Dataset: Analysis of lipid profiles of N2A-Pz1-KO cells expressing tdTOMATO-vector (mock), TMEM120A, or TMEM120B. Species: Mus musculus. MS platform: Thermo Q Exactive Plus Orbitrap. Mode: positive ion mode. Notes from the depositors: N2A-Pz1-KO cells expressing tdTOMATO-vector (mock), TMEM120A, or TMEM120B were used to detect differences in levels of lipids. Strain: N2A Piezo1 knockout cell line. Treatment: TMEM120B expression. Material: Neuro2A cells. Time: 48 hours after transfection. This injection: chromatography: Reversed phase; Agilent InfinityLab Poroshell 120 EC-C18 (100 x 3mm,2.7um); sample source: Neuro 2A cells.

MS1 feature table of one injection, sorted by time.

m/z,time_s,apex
601.518,902,1.7e5
634.651,902,1.3e5
751.764,902,4.9e5
586.576,902,2.7e5
786.681,902,2.3e5
1071.583,902,9.2e4
881.681,902,9.2e4
753.770,902,8.2e4
1148.160,903,1.3e5
558.509,903,7.7e4
702.660,903,5.1e5
586.591,903,2.7e5
647.558,903,2.5e5
726.696,903,1.7e5
681.621,903,9.6e4
551.550,903,9.0e4
730.655,903,8.0e4
769.556,903,7.9e4
674.607,904,3.1e5
676.659,904,2.9e5
752.767,904,2.9e5
700.680,904,1.9e5
707.615,904,1.5e5
729.678,904,1.3e5
714.696,904,1.2e5
772.665,904,1.0e5
638.607,904,9.8e4
1045.859,904,8.1e4
632.561,904,1.6e5
726.660,904,1.4e5
818.698,904,1.3e5
625.576,904,1.1e5
661.573,904,1.0e5
712.680,904,1.0e5
967.818,904,8.9e4
844.714,905,1.5e5
857.682,905,9.3e4
800.615,905,8.9e4
762.590,905,8.5e4
665.605,905,7.5e4
684.202,905,7.4e4
1044.855,905,1.0e5
766.579,905,8.1e4
551.503,905,8.0e4
602.522,905,7.8e4
550.628,905,7.7e4
416.373,905,7.0e4
593.577,905,6.9e4
540.477,906,2.0e5
648.562,906,1.1e5
651.592,906,1.1e5
607.554,906,1.1e5
664.602,906,1.0e5
674.577,906,9.2e4
665.663,906,8.8e4
609.484,906,8.3e4
630.629,906,8.2e4
558.509,906,7.4e4
677.662,907,1.6e5
754.690,907,7.7e4
356.352,907,7.2e4
782.567,907,6.8e4
656.581,907,4.7e5
860.709,907,2.2e5
568.529,907,9.2e4
685.652,907,7.9e4
646.010,907,7.6e4
631.564,908,4.8e5
620.576,908,2.4e5
367.320,908,1.8e5
664.659,908,1.8e5
650.623,908,1.5e5
740.675,908,7.3e4
752.712,908,7.0e4
886.725,908,3.7e5
670.670,908,2.2e5
673.573,908,2.1e5
696.685,908,2.0e5
682.597,908,1.1e5
688.622,908,8.3e4
619.548,908,8.2e4
684.685,908,7.8e4
925.744,909,1.7e5
676.623,909,1.3e5
682.745,909,9.9e4
948.740,909,9.7e4
738.696,909,6.8e4
644.619,909,1.4e5
682.633,910,2.9e5
924.741,910,2.9e5
628.613,910,2.8e5
618.545,910,1.5e5
651.627,910,1.1e5
840.764,910,7.6e4
720.649,911,1.7e5
884.745,911,1.0e5
615.611,911,9.3e4
697.689,911,8.8e4
854.698,911,7.1e4
798.681,911,4.1e5
464.373,911,7.0e4
544.508,912,1.5e5
1010.764,912,1.4e5
562.592,912,1.3e5
710.701,912,9.0e4
882.774,912,8.9e4
680.654,912,8.8e4
1099.614,913,2.1e5
814.712,913,1.3e5
624.628,913,1.0e5
912.740,913,9.7e4
594.545,913,9.5e4
721.653,913,9.2e4
644.561,913,8.1e4
694.754,913,7.8e4
636.665,913,7.7e4
1116.640,913,7.1e4
744.670,913,7.1e4
888.731,913,7.1e4
614.607,913,2.3e5
593.634,913,1.8e5
707.737,913,9.8e4
1004.788,913,7.4e4
696.613,913,7.4e4
824.696,914,4.4e5
678.675,914,2.5e5
623.597,914,1.0e5
894.774,914,8.7e4
370.201,914,4.1e5
589.611,914,2.4e5
597.581,914,1.3e5
699.592,915,1.2e5
744.591,915,6.1e5
730.691,915,1.1e5
721.753,915,1.1e5
708.649,915,7.5e4
588.607,916,5.9e5
640.623,916,1.9e5
969.834,916,1.1e5
727.565,916,1.0e5
880.711,916,7.3e4
866.778,916,1.1e5
740.712,916,1.0e5
572.524,916,8.7e4
541.480,916,7.6e4
759.604,916,7.5e4
686.665,917,3.8e5
840.728,917,1.7e5
908.790,917,8.9e4
722.608,917,7.9e4
641.607,917,3.1e5
850.712,917,1.4e5
371.358,917,1.1e5
635.597,918,3.1e5
922.724,918,2.6e5
620.561,918,7.3e4
663.589,918,3.6e5
756.655,918,2.6e5
742.728,918,2.4e5
702.638,918,2.4e5
660.592,918,2.1e5
675.589,918,1.9e5
687.668,918,1.7e5
716.654,918,1.4e5
367.335,918,1.1e5
756.707,918,1.1e5
353.174,918,9.3e4
678.639,918,8.5e4
714.697,918,8.2e4
370.354,919,6.5e5
632.560,919,5.0e5
583.508,919,3.7e5
728.712,919,3.5e5
637.516,919,1.1e5
867.782,919,7.3e4
369.336,919,1.7e5
923.727,919,1.6e5
841.731,919,9.4e4
754.690,919,9.3e4
630.630,920,2.5e5
754.727,920,1.1e5
676.592,920,9.4e4
684.649,920,6.7e5
634.582,920,2.2e5
866.744,920,7.1e4
1061.056,920,7.0e4
620.605,921,1.3e5
724.716,921,1.3e5
945.742,921,8.1e4
579.582,921,7.0e4
570.545,922,5.5e5
684.613,922,3.7e5
701.604,922,2.6e5
710.628,922,1.1e5
953.775,922,8.9e4
712.681,922,8.5e4
659.594,922,2.8e5
772.701,922,1.3e5
603.605,922,8.9e4
633.579,923,4.7e5
566.912,923,2.5e5
625.967,923,1.8e5
727.620,923,1.1e5
526.519,923,7.8e4
698.701,923,7.6e4
698.629,923,6.9e4
619.602,923,2.5e5
702.608,923,1.2e5
553.519,923,1.1e5
914.756,924,1.3e5
566.622,924,7.8e4
596.561,924,5.9e5
536.957,924,1.5e5
798.717,924,8.5e4
911.809,924,8.3e4
826.712,925,5.5e5
680.654,925,2.9e5
716.669,925,1.9e5
952.772,925,1.3e5
672.650,925,1.2e5
896.790,925,1.3e5
944.738,925,1.2e5
646.576,925,1.1e5
887.765,925,1.0e5
860.747,926,3.3e5
711.668,926,8.3e4
854.737,927,1.2e5
728.654,927,7.8e4
940.772,927,6.9e4
922.806,928,1.5e5
644.560,928,9.9e4
622.576,929,2.1e5
842.744,929,1.0e5
584.559,929,6.9e4
696.613,929,3.6e5
784.701,929,3.1e5
886.762,929,1.6e5
710.665,929,1.5e5
936.822,929,1.3e5
868.795,929,1.1e5
910.806,929,1.0e5
642.639,929,1.0e5
724.646,929,7.0e4
878.743,930,3.5e5
758.722,930,8.7e4
748.680,930,7.4e4
857.683,930,9.5e4
868.760,930,9.2e4
950.754,931,1.3e5
894.811,931,1.2e5
903.760,931,3.4e5
668.654,931,9.2e4
923.809,931,8.4e4
784.739,931,7.5e4
383.399,931,7.4e4
726.697,932,1.3e5
976.770,932,8.2e4
869.798,932,7.4e4
479.482,932,7.3e4
810.717,932,1.7e5
714.696,932,1.4e5
496.508,932,9.1e4
430.888,932,8.3e4
895.814,932,7.3e4
712.644,933,3.9e5
756.743,933,1.4e5
600.556,933,7.9e4
879.747,933,2.1e5
768.743,933,8.6e4
703.620,934,3.5e5
669.638,934,1.2e5
425.398,934,1.2e5
951.757,934,8.1e4
621.617,934,3.4e5
663.628,934,2.9e5
904.762,934,1.3e5
738.660,935,3.4e5
729.635,935,2.6e5
691.620,935,2.3e5
842.707,935,2.1e5
666.647,935,1.9e5
752.713,935,1.3e5
647.633,935,9.5e4
397.367,935,7.2e4
750.696,935,4.1e5
661.610,935,2.7e5
522.524,935,2.2e5
972.770,935,2.1e5
684.687,935,1.2e5
770.759,935,1.2e5
690.617,935,9.2e4
687.625,936,1.5e5
383.330,936,1.4e5
981.806,936,1.2e5
823.714,936,1.1e5
771.646,937,2.5e5
739.663,937,1.7e5
800.733,937,1.5e5
764.602,937,1.0e5
528.535,937,1.0e5
735.628,937,8.6e4
665.644,937,3.6e5
662.613,937,1.2e5
826.747,937,8.0e4
980.803,938,1.7e5
822.711,938,1.7e5
692.588,938,1.3e5
772.649,938,1.2e5
853.680,938,7.8e4
869.723,939,1.2e5
726.661,939,9.5e4
510.524,939,8.1e4
896.748,940,5.6e5
554.550,940,2.1e5
581.550,940,1.8e5
548.539,940,1.6e5
708.685,940,1.1e5
603.532,940,1.9e5
774.675,940,1.2e5
718.613,940,8.3e4
854.702,940,8.0e4
925.824,940,7.3e4
828.649,941,5.1e5
854.743,941,4.3e5
764.675,941,2.5e5
868.720,941,1.8e5
712.680,941,1.4e5
760.659,941,1.3e5
826.670,941,1.1e5
938.837,941,8.7e4
942.788,941,7.3e4
563.915,941,1.8e5
520.508,942,2.1e5
884.739,942,1.6e5
753.679,942,1.0e5
624.592,943,3.8e5
980.754,943,2.5e5
564.988,943,1.4e5
738.696,943,9.2e4
880.759,943,5.3e5
752.675,944,1.9e5
964.852,944,8.2e4
854.779,944,1.3e5
950.837,944,1.0e5
914.793,944,1.0e5
982.763,944,7.3e4
885.714,944,7.2e4
536.539,945,1.3e5
931.790,945,1.1e5
580.566,945,9.0e4
896.826,945,1.5e5
542.550,945,1.5e5
907.777,945,1.0e5
738.617,945,1.0e5
790.691,946,1.2e5
812.732,947,5.5e5
906.774,947,1.5e5
742.682,947,1.6e5
762.586,947,1.4e5
897.829,947,1.1e5
978.785,947,1.1e5
923.845,947,7.9e4
1005.804,947,7.4e4
778.691,948,1.8e5
957.806,948,6.5e5
727.699,948,6.2e5
731.651,948,1.9e5
691.659,948,1.2e5
905.814,948,1.1e5
568.566,948,9.9e4
810.754,948,9.3e4
983.822,949,6.7e5
838.748,949,4.5e5
667.659,949,3.9e5
828.764,949,1.7e5
745.631,949,1.2e5
876.776,949,7.5e4
855.782,949,7.4e4
507.513,950,1.1e5
824.769,950,1.1e5
836.769,950,9.8e4
870.738,950,4.7e5
668.663,950,1.8e5
524.540,950,1.6e5
922.842,950,1.2e5
864.764,950,9.1e4
1001.804,951,9.8e4
736.659,951,8.1e4
1008.834,951,1.8e5
649.648,951,1.3e5
1004.801,951,1.1e5
757.667,951,1.1e5
693.675,951,1.0e5
804.706,951,9.7e4
666.581,952,5.3e5
693.600,952,2.0e5
768.696,952,1.7e5
850.785,952,1.1e5
753.715,952,3.8e5
1000.801,952,1.2e5
